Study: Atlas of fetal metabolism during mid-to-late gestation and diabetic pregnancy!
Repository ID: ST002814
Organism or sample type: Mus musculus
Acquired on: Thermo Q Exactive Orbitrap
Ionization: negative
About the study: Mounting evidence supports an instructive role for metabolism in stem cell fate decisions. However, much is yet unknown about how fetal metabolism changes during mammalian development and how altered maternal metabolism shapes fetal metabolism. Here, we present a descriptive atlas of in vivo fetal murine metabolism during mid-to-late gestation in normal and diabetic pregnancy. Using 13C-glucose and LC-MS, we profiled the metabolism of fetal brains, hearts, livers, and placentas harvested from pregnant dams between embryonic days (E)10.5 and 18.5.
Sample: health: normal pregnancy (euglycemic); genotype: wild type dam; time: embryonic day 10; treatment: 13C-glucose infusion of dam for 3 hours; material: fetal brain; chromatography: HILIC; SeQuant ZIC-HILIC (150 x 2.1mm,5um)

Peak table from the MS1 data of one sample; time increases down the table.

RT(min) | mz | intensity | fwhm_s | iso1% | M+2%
9.14 | 176.8715 | 1.3e5 | 30 | - | -
9.14 | 398.8850 | 1.1e5 | 27 | - | -
9.14 | 182.8986 | 9.9e4 | 89 | - | -
9.14 | 176.9106 | 8.4e4 | 13 | - | -
9.14 | 152.9257 | 7.5e4 | 98 | - | -
9.14 | 122.9054 | 6.8e4 | 19 | - | -
9.14 | 495.8654 | 5.3e4 | 23 | - | -
9.14 | 938.2841 | 4.6e4 | 13 | - | -
9.14 | 904.7279 | 4.5e4 | 20 | - | -
9.14 | 404.0524 | 4.2e4 | 43 | - | -
9.14 | 318.8600 | 4.1e4 | 23 | - | -
9.14 | 184.8931 | 3.6e4 | 146 | - | -
9.14 | 708.7741 | 3.5e4 | 23 | - | -
9.14 | 93.0163 | 3.0e4 | 228 | - | -
9.14 | 298.8561 | 2.8e4 | 20 | - | -
9.14 | 300.8495 | 2.8e4 | 16 | - | -
9.14 | 222.0612 | 2.6e4 | 16 | - | -
9.14 | 184.9343 | 2.5e4 | 26 | - | -
9.14 | 215.0662 | 2.3e4 | 64 | - | -
9.14 | 213.0774 | 2.2e4 | 209 | - | -
9.19 | 132.9972 | 2.2e5 | 10 | - | -
9.19 | 194.9060 | 8.9e4 | 27 | - | -
9.19 | 182.9958 | 8.0e4 | 23 | - | -
9.19 | 612.7999 | 7.3e4 | 30 | - | -
9.19 | 806.7509 | 6.6e4 | 23 | - | -
9.19 | 543.0282 | 5.7e4 | 13 | - | -
9.19 | 328.9673 | 5.4e4 | 20 | - | -
9.19 | 134.9777 | 4.3e4 | 17 | - | -
9.19 | 732.7203 | 4.2e4 | 23 | - | -
9.19 | 133.0014 | 4.0e4 | 13 | - | -
9.19 | 902.7619 | 3.6e4 | 23 | - | -
9.19 | 448.0619 | 3.1e4 | 14 | - | -
9.19 | 171.0761 | 2.9e4 | 122 | - | -
9.19 | 237.1335 | 2.8e4 | 120 | - | -
9.24 | 356.9985 | 1.5e5 | 27 | - | -
9.24 | 71.0124 | 1.4e5 | 20 | - | -
9.24 | 275.0213 | 1.3e5 | 14 | - | -
9.24 | 260.0251 | 1.0e5 | 24 | - | -
9.24 | 238.9763 | 9.3e4 | 20 | - | -
9.24 | 200.9851 | 8.0e4 | 24 | - | -
9.24 | 134.0331 | 7.0e4 | 14 | - | -
9.24 | 134.0575 | 6.2e4 | 17 | - | -
9.24 | 133.9747 | 6.1e4 | 17 | - | -
9.24 | 804.7868 | 5.7e4 | 27 | - | -
9.24 | 133.9990 | 5.6e4 | 14 | - | -
9.24 | 137.9392 | 5.5e4 | 43 | - | -
9.24 | 137.0234 | 4.1e4 | 47 | - | -
9.24 | 652.7541 | 3.8e4 | 30 | - | -
9.24 | 72.9916 | 3.4e4 | 17 | - | -
9.24 | 127.0499 | 1.8e4 | 424 | - | -
9.24 | 185.1172 | 1.8e4 | 202 | - | -
9.24 | 160.0238 | 1.7e4 | 218 | - | -
9.31 | 132.9953 | 2.4e5 | 17 | - | -
9.31 | 133.0076 | 2.1e5 | 20 | - | -
9.31 | 608.8361 | 2.1e5 | 27 | - | -
9.31 | 132.9730 | 2.1e5 | 27 | - | -
9.31 | 367.9535 | 1.3e5 | 17 | - | -
9.31 | 480.9807 | 1.3e5 | 24 | 33 | -
9.31 | 265.0421 | 1.0e5 | 27 | - | -
9.31 | 706.8120 | 1.0e5 | 30 | - | -
9.31 | 182.9349 | 9.2e4 | 14 | - | -
9.31 | 338.9878 | 8.7e4 | 14 | - | -
9.31 | 262.0321 | 7.3e4 | 27 | - | -
9.31 | 303.0115 | 6.6e4 | 17 | - | -
9.31 | 624.8001 | 6.2e4 | 34 | - | -
9.31 | 454.9751 | 5.6e4 | 24 | - | -
9.31 | 78.9493 | 3.8e4 | 27 | - | -
9.31 | 428.8561 | 3.6e4 | 34 | - | -
9.31 | 828.7329 | 3.4e4 | 14 | - | -
9.31 | 502.9501 | 3.4e4 | 17 | - | -
9.31 | 360.0086 | 3.4e4 | 20 | - | -
9.31 | 512.8613 | 2.7e4 | 17 | - | -
9.37 | 289.0325 | 1.7e5 | 21 | 30 | 20
9.37 | 190.9505 | 1.3e5 | 17 | - | -
9.37 | 412.8687 | 9.5e4 | 30 | - | -
9.37 | 632.7799 | 7.9e4 | 24 | - | -
9.37 | 288.9278 | 6.8e4 | 17 | - | -
9.37 | 292.0426 | 6.5e4 | 14 | - | -
9.37 | 601.9866 | 6.4e4 | 27 | - | -
9.37 | 406.0332 | 5.3e4 | 50 | - | -
9.37 | 730.7555 | 5.0e4 | 27 | - | -
9.37 | 374.9464 | 4.9e4 | 21 | - | -
9.37 | 341.9980 | 4.7e4 | 14 | - | -
9.37 | 293.0457 | 4.4e4 | 17 | - | -
9.37 | 728.7934 | 3.4e4 | 17 | - | -
9.37 | 306.0217 | 3.1e4 | 14 | - | -
9.37 | 572.7880 | 2.3e4 | 14 | - | -
9.37 | 246.9610 | 2.3e4 | 330 | - | -
9.37 | 272.9470 | 2.3e4 | 17 | - | -
9.37 | 483.9908 | 1.7e4 | 14 | - | -
9.42 | 402.9674 | 1.5e5 | 17 | - | -
9.42 | 432.8552 | 1.4e5 | 30 | - | -
9.42 | 189.0506 | 1.4e5 | 21 | - | -
9.42 | 534.8031 | 9.7e4 | 30 | - | -
9.42 | 387.0091 | 9.4e4 | 17 | - | -
9.42 | 504.0100 | 6.9e4 | 40 | - | -
9.42 | 630.8182 | 4.8e4 | 17 | - | -
9.42 | 532.8415 | 4.7e4 | 21 | - | -
9.42 | 591.9753 | 4.4e4 | 13 | - | -
9.42 | 535.0353 | 3.8e4 | 13 | - | -
9.42 | 161.0078 | 3.6e4 | 17 | - | -
9.42 | 349.0212 | 3.6e4 | 17 | - | -
9.42 | 276.9700 | 3.5e4 | 24 | - | -
9.42 | 526.8244 | 3.3e4 | 34 | - | -
9.42 | 458.8520 | 3.3e4 | 24 | - | -
9.42 | 484.9864 | 3.0e4 | 17 | - | -
9.42 | 330.8787 | 2.8e4 | 37 | - | -
9.42 | 474.8114 | 2.5e4 | 20 | - | -
9.42 | 307.1505 | 2.1e4 | 13 | - | -
9.42 | 200.0023 | 1.5e4 | 20 | - | -
9.48 | 377.0119 | 2.4e5 | 17 | 20 | 21
9.48 | 423.0216 | 9.3e4 | 13 | - | -
9.48 | 380.0219 | 7.4e4 | 17 | - | -
9.48 | 198.9168 | 6.8e4 | 84 | - | -
9.48 | 411.9946 | 6.6e4 | 20 | - | -
9.48 | 493.9988 | 5.7e4 | 20 | - | -
9.48 | 356.9541 | 5.3e4 | 13 | - | -
9.48 | 312.9766 | 4.4e4 | 24 | - | -
9.48 | 178.8831 | 4.3e4 | 27 | - | -
9.48 | 434.8632 | 4.3e4 | 54 | - | -
9.48 | 454.8374 | 3.8e4 | 51 | - | -
9.48 | 663.0233 | 3.8e4 | 14 | - | -
9.48 | 197.8938 | 3.8e4 | 33 | - | -
9.48 | 285.0297 | 3.7e4 | 14 | - | -
9.48 | 232.9016 | 2.9e4 | 74 | - | -
9.48 | 330.8695 | 2.9e4 | 74 | - | -
9.48 | 396.0222 | 2.7e4 | 14 | - | -
9.48 | 256.9092 | 2.3e4 | 44 | - | -
9.48 | 207.0450 | 2.0e4 | 17 | - | -
9.48 | 102.0627 | 1.9e4 | 456 | - | -
9.48 | 326.9729 | 1.5e4 | 17 | - | -
9.54 | 570.0630 | 2.2e5 | 20 | - | -
9.54 | 415.0357 | 1.2e5 | 20 | 11 | -
9.54 | 352.8895 | 1.0e5 | 41 | - | -
9.54 | 293.9685 | 8.5e4 | 20 | - | -
9.54 | 289.1148 | 8.5e4 | 17 | - | -
9.54 | 282.0197 | 7.5e4 | 20 | 53 | -
9.54 | 184.0004 | 7.4e4 | 20 | - | -
9.54 | 304.9815 | 6.7e4 | 23 | - | -
9.54 | 426.9129 | 6.2e4 | 20 | - | -
9.54 | 298.0455 | 5.7e4 | 23 | - | -
9.54 | 258.9772 | 5.3e4 | 17 | - | -
9.54 | 135.0699 | 3.8e4 | 23 | - | -
9.54 | 283.5248 | 3.3e4 | 14 | - | -
9.54 | 576.0822 | 2.9e4 | 14 | - | -
9.54 | 135.0439 | 2.7e4 | 340 | - | -
9.54 | 283.0229 | 2.4e4 | 17 | - | -
9.54 | 241.2167 | 1.6e4 | 428 | - | -
9.59 | 404.0130 | 2.2e5 | 17 | - | -
9.59 | 124.0060 | 1.9e5 | 20 | - | -
9.59 | 236.9019 | 9.5e4 | 51 | - | -
9.59 | 152.0009 | 9.0e4 | 20 | - | -
9.59 | 425.0797 | 8.5e4 | 17 | - | -
9.59 | 328.9365 | 5.1e4 | 23 | - | -
9.59 | 394.8453 | 5.0e4 | 37 | - | -
9.59 | 284.9776 | 4.2e4 | 16 | - | -
9.59 | 232.9789 | 3.1e4 | 47 | - | -
9.59 | 287.0992 | 2.5e4 | 26 | - | -
9.65 | 511.0036 | 2.4e5 | 24 | 25 | 6
9.65 | 625.9337 | 1.9e5 | 27 | 30 | 18
9.65 | 723.9102 | 1.4e5 | 24 | 32 | 17
9.65 | 362.0501 | 1.4e5 | 20 | 23 | -
9.65 | 530.9667 | 1.1e5 | 20 | 46 | -
9.65 | 500.9707 | 1.1e5 | 20 | 31 | 22
9.65 | 701.9410 | 9.8e4 | 20 | 25 | -
9.65 | 252.4900 | 8.2e4 | 24 | - | -
9.65 | 406.0041 | 8.0e4 | 20 | - | -
9.65 | 346.9469 | 7.5e4 | 30 | - | -
9.65 | 264.4734 | 6.7e4 | 23 | - | -
9.65 | 532.9737 | 6.2e4 | 24 | 34 | -
9.65 | 264.9803 | 5.8e4 | 20 | 45 | -
9.65 | 408.0107 | 5.7e4 | 16 | - | -
9.65 | 647.9145 | 5.0e4 | 30 | 42 | -
9.65 | 821.8894 | 4.6e4 | 20 | - | -
9.65 | 407.0077 | 4.4e4 | 16 | - | -
9.65 | 543.9333 | 4.2e4 | 23 | - | -
9.65 | 296.0075 | 4.1e4 | 87 | - | -
9.65 | 745.8927 | 4.1e4 | 26 | - | -
9.65 | 545.9665 | 3.8e4 | 23 | - | -
9.65 | 641.9108 | 3.8e4 | 23 | - | -
9.65 | 570.9621 | 3.6e4 | 20 | - | -
9.65 | 536.0676 | 3.4e4 | 13 | - | -
9.65 | 276.9802 | 3.4e4 | 23 | - | -
9.65 | 265.9837 | 3.1e4 | 23 | - | -
9.65 | 429.0312 | 3.0e4 | 20 | - | -
9.65 | 739.8893 | 3.0e4 | 20 | - | -
9.65 | 228.9803 | 2.9e4 | 20 | - | -
9.65 | 576.9476 | 2.9e4 | 17 | - | -
9.65 | 364.9574 | 2.9e4 | 24 | - | -
9.65 | 182.9464 | 2.3e4 | 30 | - | -
9.65 | 583.9640 | 2.0e4 | 13 | - | -
9.65 | 206.9363 | 1.8e4 | 16 | - | -
9.65 | 843.8715 | 1.6e4 | 20 | - | -
9.70 | 273.0125 | 2.6e5 | 17 | - | -
9.70 | 274.0157 | 9.2e4 | 17 | - | -
9.70 | 370.9890 | 8.4e4 | 20 | 39 | -
9.70 | 178.0451 | 6.3e4 | 17 | - | -
9.70 | 516.9714 | 5.8e4 | 13 | 45 | -
9.70 | 319.0427 | 5.4e4 | 34 | - | -
9.70 | 332.9791 | 4.9e4 | 17 | - | -
9.70 | 308.9776 | 4.4e4 | 17 | - | -
9.70 | 565.9591 | 3.8e4 | 20 | - | -
9.70 | 549.9368 | 3.2e4 | 30 | - | -
9.70 | 241.0110 | 3.2e4 | 13 | - | -
9.70 | 390.9538 | 2.9e4 | 24 | - | -
9.70 | 164.9849 | 2.6e4 | 13 | - | -
9.70 | 312.4632 | 2.5e4 | 23 | - | -
9.70 | 135.0469 | 2.5e4 | 30 | - | -
9.70 | 417.0198 | 2.5e4 | 27 | - | -
9.70 | 346.0552 | 1.9e4 | 17 | - | -
9.75 | 265.0421 | 2.2e5 | 17 | - | -
9.75 | 177.0417 | 2.2e5 | 17 | - | -
9.75 | 262.0320 | 1.4e5 | 17 | 27 | 22
9.75 | 198.9873 | 1.4e5 | 23 | - | -
9.75 | 363.0188 | 9.2e4 | 17 | - | -
9.75 | 742.0673 | 5.9e4 | 17 | - | -
9.75 | 454.9753 | 5.4e4 | 23 | - | -
9.75 | 154.9973 | 4.4e4 | 20 | - | -
9.75 | 222.0070 | 3.9e4 | 17 | - | -
9.75 | 94.9915 | 3.2e4 | 37 | - | -
9.75 | 339.0355 | 3.2e4 | 23 | - | -
9.75 | 255.9121 | 3.0e4 | 47 | - | -
9.75 | 273.0033 | 2.4e4 | 17 | - | -
9.75 | 235.0240 | 2.1e4 | 13 | - | -
9.75 | 256.9169 | 1.4e4 | 20 | - | -
9.81 | 241.0588 | 2.2e5 | 30 | 8 | -
9.81 | 230.9959 | 6.7e4 | 20 | - | -
9.81 | 393.0067 | 6.2e4 | 17 | - | -
9.81 | 360.0086 | 5.5e4 | 17 | - | -
9.81 | 272.9234 | 4.4e4 | 50 | - | -
9.81 | 134.9864 | 3.7e4 | 33 | - | -
9.81 | 184.8930 | 3.5e4 | 108 | - | -
9.81 | 416.9652 | 3.1e4 | 13 | - | -
9.81 | 342.9281 | 2.1e4 | 20 | - | -
9.81 | 396.0160 | 1.9e4 | 13 | - | -
9.87 | 274.1405 | 1.7e5 | 17 | - | -
9.87 | 194.9049 | 1.2e5 | 30 | - | -
9.87 | 314.8795 | 1.1e5 | 37 | - | -
9.87 | 302.1464 | 5.2e4 | 17 | - | -
9.87 | 274.8718 | 3.8e4 | 30 | - | -
9.87 | 223.0236 | 3.4e4 | 23 | - | -
9.87 | 178.9022 | 3.3e4 | 65 | - | -
9.87 | 349.0536 | 2.8e4 | 23 | - | -
9.87 | 332.8898 | 2.7e4 | 33 | - | -
9.87 | 195.9048 | 2.5e4 | 38 | - | -
9.87 | 350.9002 | 1.5e4 | 20 | - | -
9.87 | 173.0444 | 1.1e4 | 31 | - | -
9.92 | 461.0260 | 1.2e5 | 17 | - | -
9.92 | 489.0752 | 1.2e5 | 17 | 28 | -
9.92 | 151.0366 | 8.4e4 | 17 | - | -
9.92 | 282.9620 | 8.2e4 | 27 | 16 | -
9.92 | 443.0155 | 7.4e4 | 17 | - | -
9.92 | 118.9972 | 7.4e4 | 24 | - | -
9.92 | 492.0856 | 4.1e4 | 13 | - | -
9.92 | 130.0314 | 3.1e4 | 17 | - | -
9.92 | 372.1170 | 2.9e4 | 14 | - | -
9.92 | 511.1037 | 2.4e4 | 14 | - | -
9.92 | 423.0415 | 2.4e4 | 13 | - | -
9.92 | 215.0553 | 2.3e4 | 47 | - | -
9.92 | 265.9725 | 1.2e4 | 14 | - | -
9.98 | 187.9946 | 1.8e5 | 27 | - | -
9.98 | 149.0078 | 7.8e4 | 21 | - | -
9.98 | 154.9738 | 5.4e4 | 21 | - | -
9.98 | 94.9913 | 4.3e4 | 17 | - | -
9.98 | 262.9624 | 4.3e4 | 30 | - | -
9.98 | 285.9720 | 3.5e4 | 24 | - | -
9.98 | 325.0645 | 3.1e4 | 13 | - | -
9.98 | 220.8988 | 3.0e4 | 34 | - | -
9.98 | 306.0935 | 2.4e4 | 17 | - | -
9.98 | 358.8861 | 2.3e4 | 47 | - | -
9.98 | 316.0336 | 1.9e4 | 13 | - | -
9.98 | 643.1153 | 1.8e4 | 17 | - | -
9.98 | 324.9179 | 1.5e4 | 13 | - | -
9.98 | 145.9486 | 1.1e4 | 31 | - | -
10.04 | 201.1347 | 1.2e5 | 24 | - | -
10.04 | 402.0100 | 1.1e5 | 20 | - | -
10.04 | 136.9607 | 7.9e4 | 101 | - | -
10.04 | 386.0600 | 7.0e4 | 20 | - | -
10.04 | 336.8866 | 5.9e4 | 51 | - | -
10.04 | 234.9129 | 5.8e4 | 24 | - | -
10.04 | 145.0129 | 5.1e4 | 20 | - | -
10.04 | 238.9097 | 4.8e4 | 34 | - | -
10.04 | 182.0085 | 4.0e4 | 20 | - | -
10.04 | 312.8903 | 3.6e4 | 24 | - | -
10.04 | 356.8607 | 3.6e4 | 37 | - | -
10.04 | 348.9115 | 3.1e4 | 24 | - | -
10.04 | 276.8946 | 2.8e4 | 31 | - | -
10.04 | 428.0152 | 2.6e4 | 27 | - | -
10.04 | 260.8917 | 2.5e4 | 24 | - | -
10.04 | 294.9051 | 2.3e4 | 50 | - | -
10.04 | 226.9410 | 2.3e4 | 14 | - | -
10.04 | 260.1243 | 2.2e4 | 14 | - | -
10.04 | 175.9454 | 2.0e4 | 40 | - | -
10.04 | 140.0704 | 2.0e4 | 327 | - | -
10.04 | 335.1007 | 2.0e4 | 24 | - | -
10.04 | 310.0652 | 1.8e4 | 14 | - | -
10.04 | 408.0416 | 1.8e4 | 14 | - | -
10.04 | 270.9339 | 1.7e4 | 14 | - | -
10.04 | 280.9092 | 1.7e4 | 27 | - | -
10.04 | 352.8508 | 1.6e4 | 21 | - | -
10.04 | 316.8873 | 1.2e4 | 14 | - | -
10.04 | 247.0817 | 1.2e4 | 14 | - | -
10.09 | 96.9588 | 2.6e5 | 14 | - | -
10.09 | 338.0657 | 1.7e5 | 17 | - | -
10.09 | 252.9237 | 1.5e5 | 24 | - | -
10.09 | 168.9800 | 1.1e5 | 21 | - | -
10.09 | 330.9009 | 6.1e4 | 20 | - | -
10.09 | 289.0673 | 5.7e4 | 17 | - | -
10.09 | 195.0070 | 4.3e4 | 17 | - | -
10.09 | 196.9281 | 3.4e4 | 34 | - | -
10.09 | 254.8749 | 2.4e4 | 48 | - | -
10.09 | 217.0709 | 2.2e4 | 14 | - | -
10.09 | 172.0240 | 2.1e4 | 24 | - | -
10.09 | 134.9242 | 1.9e4 | 150 | - | -
10.09 | 245.0661 | 1.7e4 | 17 | - | -
10.09 | 278.9200 | 1.7e4 | 34 | - | -
10.09 | 234.9255 | 1.6e4 | 30 | - | -
10.09 | 259.0124 | 1.6e4 | 21 | - | -
10.09 | 174.9167 | 1.2e4 | 27 | - | -
10.09 | 313.0345 | 1.1e4 | 27 | - | -
10.15 | 535.0830 | 1.1e5 | 24 | 49 | -
10.15 | 505.0759 | 9.9e4 | 17 | - | -
10.15 | 307.1505 | 5.8e4 | 38 | - | -
10.15 | 744.0826 | 5.0e4 | 20 | - | -
10.15 | 371.5376 | 3.3e4 | 20 | - | -
10.15 | 251.0192 | 1.7e4 | 24 | - | -
10.15 | 200.9424 | 1.5e4 | 38 | - | -
10.15 | 390.9804 | 1.4e4 | 24 | - | -
10.15 | 77.0131 | 1.0e4 | 124 | - | -
10.21 | 236.0227 | 1.3e5 | 14 | - | -
10.21 | 165.0392 | 1.1e5 | 28 | - | -
10.21 | 452.9279 | 4.7e4 | 21 | - | -
10.21 | 201.0607 | 1.8e4 | 13 | - | -
10.21 | 94.9692 | 1.7e4 | 61 | - | -
10.26 | 731.1023 | 1.6e5 | 21 | 27 | 10
10.26 | 374.9508 | 1.5e5 | 21 | 12 | -
10.26 | 353.0038 | 1.2e5 | 17 | - | -
10.26 | 298.9626 | 1.0e5 | 24 | - | -
10.26 | 182.9371 | 9.5e4 | 37 | - | -
10.26 | 182.9877 | 8.1e4 | 21 | - | -
10.26 | 807.0972 | 5.8e4 | 17 | - | -
10.26 | 829.0779 | 5.7e4 | 21 | 40 | -
10.26 | 667.0632 | 5.6e4 | 21 | 41 | 47
10.26 | 254.9811 | 5.5e4 | 24 | - | -
10.26 | 306.0663 | 5.4e4 | 13 | - | -
10.26 | 99.9881 | 4.1e4 | 17 | - | -
10.26 | 753.0824 | 4.0e4 | 24 | - | -
10.26 | 655.1090 | 4.0e4 | 17 | - | -
10.26 | 313.0035 | 4.0e4 | 31 | - | -
10.26 | 649.0955 | 3.7e4 | 17 | - | -
10.26 | 275.0878 | 3.3e4 | 14 | - | -
10.26 | 747.0693 | 3.0e4 | 17 | - | -
10.26 | 175.9976 | 2.7e4 | 13 | - | -
10.26 | 822.2319 | 2.2e4 | 13 | - | -
10.26 | 78.7925 | 1.6e4 | 13 | - | -
10.26 | 769.0524 | 1.5e4 | 13 | - | -
10.26 | 230.9854 | 1.5e4 | 346 | - | -
10.32 | 262.9528 | 1.8e5 | 17 | - | -
10.32 | 228.9203 | 1.3e5 | 21 | - | -
10.32 | 200.9645 | 9.4e4 | 14 | - | -
10.32 | 588.0736 | 7.7e4 | 21 | 34 | -
10.32 | 182.9551 | 7.4e4 | 135 | - | -
10.32 | 209.9749 | 7.1e4 | 17 | - | -
10.32 | 610.1117 | 7.0e4 | 17 | - | -
10.32 | 182.9563 | 7.0e4 | 45 | - | -
10.32 | 208.9459 | 6.5e4 | 17 | - | -
10.32 | 270.9387 | 6.4e4 | 17 | - | -
10.32 | 287.9528 | 6.2e4 | 17 | - | -
10.32 | 201.0395 | 4.1e4 | 21 | - | -
10.32 | 340.9298 | 3.7e4 | 17 | - | -
10.32 | 182.9794 | 2.7e4 | 171 | - | -
10.32 | 465.9811 | 2.6e4 | 17 | - | -
10.32 | 289.9487 | 2.5e4 | 14 | - | -
10.32 | 198.0035 | 2.4e4 | 28 | - | -
10.32 | 201.0152 | 2.1e4 | 17 | - | -
10.32 | 201.0031 | 2.0e4 | 17 | - | -
10.32 | 306.9231 | 1.7e4 | 14 | - | -
10.32 | 204.9979 | 1.5e4 | 21 | - | -
10.32 | 232.9239 | 1.0e4 | 24 | - | -
10.37 | 288.9491 | 2.3e5 | 17 | - | -
10.37 | 169.9840 | 1.2e5 | 17 | - | -
10.37 | 182.9343 | 8.0e4 | 21 | - | -
10.37 | 368.9678 | 7.1e4 | 17 | - | -
10.37 | 246.0613 | 6.0e4 | 17 | - | -
10.37 | 110.9686 | 5.3e4 | 17 | - | -
10.37 | 366.9260 | 5.3e4 | 17 | - | -
10.37 | 88.9771 | 4.1e4 | 14 | - | -
10.37 | 244.9518 | 2.9e4 | 14 | - | -
10.37 | 376.9382 | 2.9e4 | 24 | - | -
10.37 | 554.1217 | 2.4e4 | 14 | - | -
10.37 | 264.9502 | 1.7e4 | 14 | - | -
10.37 | 138.9863 | 1.6e4 | 14 | - | -
10.37 | 258.9204 | 1.2e4 | 21 | - | -
10.37 | 233.0660 | 1.1e4 | 17 | - | -
10.44 | 261.0723 | 9.3e4 | 17 | - | -
10.44 | 208.9367 | 8.5e4 | 14 | - | -
10.44 | 336.8771 | 3.5e4 | 21 | - | -
10.44 | 203.0551 | 2.6e4 | 41 | - | -
10.44 | 99.0073 | 1.5e4 | 75 | - | -
10.44 | 229.0459 | 1.4e4 | 14 | - | -
